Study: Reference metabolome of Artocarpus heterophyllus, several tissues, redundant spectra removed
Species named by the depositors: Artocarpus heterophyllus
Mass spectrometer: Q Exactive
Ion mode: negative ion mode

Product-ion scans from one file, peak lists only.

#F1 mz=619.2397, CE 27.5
	59.0126  11
	71.0125  6
	89.0232  5
	101.0231  2
	107.0491  5
	134.0362  4
	135.0442  100
	136.0474  3
	166.0265  2
	177.0913  4
	189.0914  90
	190.0949  6
	203.1073  6
	325.1446  38
	326.1473  4
	487.1971  11
	619.2388  43

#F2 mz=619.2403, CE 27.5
	59.0125  36
	71.0126  15
	73.0282  9
	93.0332  9
	96.9589  9
	99.0075  8
	101.0232  14
	109.0285  8
	113.0234  7
	119.0492  58
	121.0283  10
	135.0442  100
	149.0599  21
	187.0757  15
	205.0866  63
	325.1443  9
	353.1388  9
	371.2445  9
	429.1381  12
	499.1822  21
	575.3082  30
	619.2402  18

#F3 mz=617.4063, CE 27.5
	57.0332  2
	111.0804  7
	125.0965  10
	127.1119  3
	137.0961  5
	139.1114  4
	153.0910  2
	167.1075  3
	171.1023  6
	199.0965  2
	199.1328  2
	201.1125  19
	213.1130  18
	214.1183  2
	227.1284  3
	289.1808  9
	291.1969  20
	307.1914  19
	309.2070  100
	310.2107  9
	325.2021  42
	326.2063  3

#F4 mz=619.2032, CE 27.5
	59.0125  13
	91.0540  15
	93.0334  5
	109.0284  36
	121.0285  42
	135.0443  100
	147.0442  10
	203.0710  11
	204.0790  8
	216.0782  14
	217.0863  12
	219.1020  6
	231.1026  9
	234.0892  15
	235.0967  17
	249.1132  13
	261.1124  6
	339.1247  10
	353.1391  10
	371.1498  77
	372.1519  6
	575.2114  22

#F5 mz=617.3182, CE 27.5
	59.0125  7
	71.0126  3
	83.0490  4
	89.0232  3
	101.0231  3
	163.1120  3
	171.1018  100
	172.1053  4
	209.1177  86
	210.1213  5
	227.1286  11
	235.0820  3
	253.0925  8

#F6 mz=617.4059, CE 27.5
	78.9578  41
	96.9685  8
	111.0805  10
	123.0802  10
	125.0962  30
	137.0961  10
	151.1120  6
	171.1012  16
	195.1019  7
	199.0966  7
	199.1335  14
	201.1126  38
	213.1127  38
	227.1293  8
	289.1808  51
	291.1964  25
	307.1914  85
	309.2072  94
	310.2108  10
	325.2018  100
	599.3940  8
	617.4008  17

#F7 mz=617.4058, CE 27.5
	57.0332  3
	78.9576  5
	123.0444  4
	123.0807  9
	125.0963  8
	139.1117  5
	171.1017  5
	199.0968  4
	199.1335  16
	200.1045  5
	201.1127  7
	213.1144  3
	245.1905  5
	247.2054  4
	289.1810  57
	290.1839  7
	291.1974  10
	307.1916  84
	308.1947  5
	309.2071  100
	310.2123  9
	325.2016  8

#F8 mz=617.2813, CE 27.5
	59.0125  72
	71.0126  35
	73.0281  21
	78.9578  6
	85.0284  13
	89.0232  31
	96.9589  100
	99.0076  63
	101.0232  16
	113.0234  16
	125.0234  10
	131.0341  9
	143.0454  7
	149.0446  24
	161.0446  7
	171.1019  63
	191.0555  32
	203.0555  17
	209.1176  42
	227.1290  14
	531.2784  6
	573.2925  17

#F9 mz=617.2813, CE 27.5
	59.0125  75
	71.0126  37
	73.0282  20
	85.0283  8
	89.0231  27
	96.9589  100
	99.0076  66
	101.0232  12
	113.0234  14
	125.0235  12
	128.0346  15
	131.0338  9
	143.0448  16
	149.0445  27
	161.0450  8
	171.1020  62
	191.0555  27
	203.0554  12
	209.1177  36
	227.1287  19
	272.0877  16
	573.2929  17

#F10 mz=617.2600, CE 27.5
	59.0126  4
	71.0126  6
	73.0284  2
	89.0232  3
	99.0076  4
	101.0234  3
	113.0234  2
	119.0492  100
	120.0522  3
	171.1019  4
	209.1181  2
	323.1652  29
	324.1673  3
	617.2606  9

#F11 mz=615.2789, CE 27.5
	59.0126  46
	71.0125  53
	89.0231  12
	99.0077  14
	101.0232  23
	109.0647  28
	115.0754  28
	125.0963  13
	163.1118  14
	171.1017  82
	185.1180  18
	199.0969  58
	201.1118  12
	207.1018  100
	209.1179  70
	211.1341  18
	225.1128  72
	253.0929  75
	347.2210  15
	379.2484  50
	435.1878  20
	461.2027  32

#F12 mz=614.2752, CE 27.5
	58.0285  13
	59.0125  10
	71.0126  6
	74.0234  24
	86.0236  12
	87.0553  6
	96.9590  6
	99.0552  25
	102.0549  14
	128.0343  80
	135.0553  9
	143.0453  100
	146.0448  8
	153.0661  6
	160.0063  7
	171.1017  8
	179.0457  24
	210.0878  24
	254.0782  58
	272.0887  94
	306.0765  31
	614.2767  18
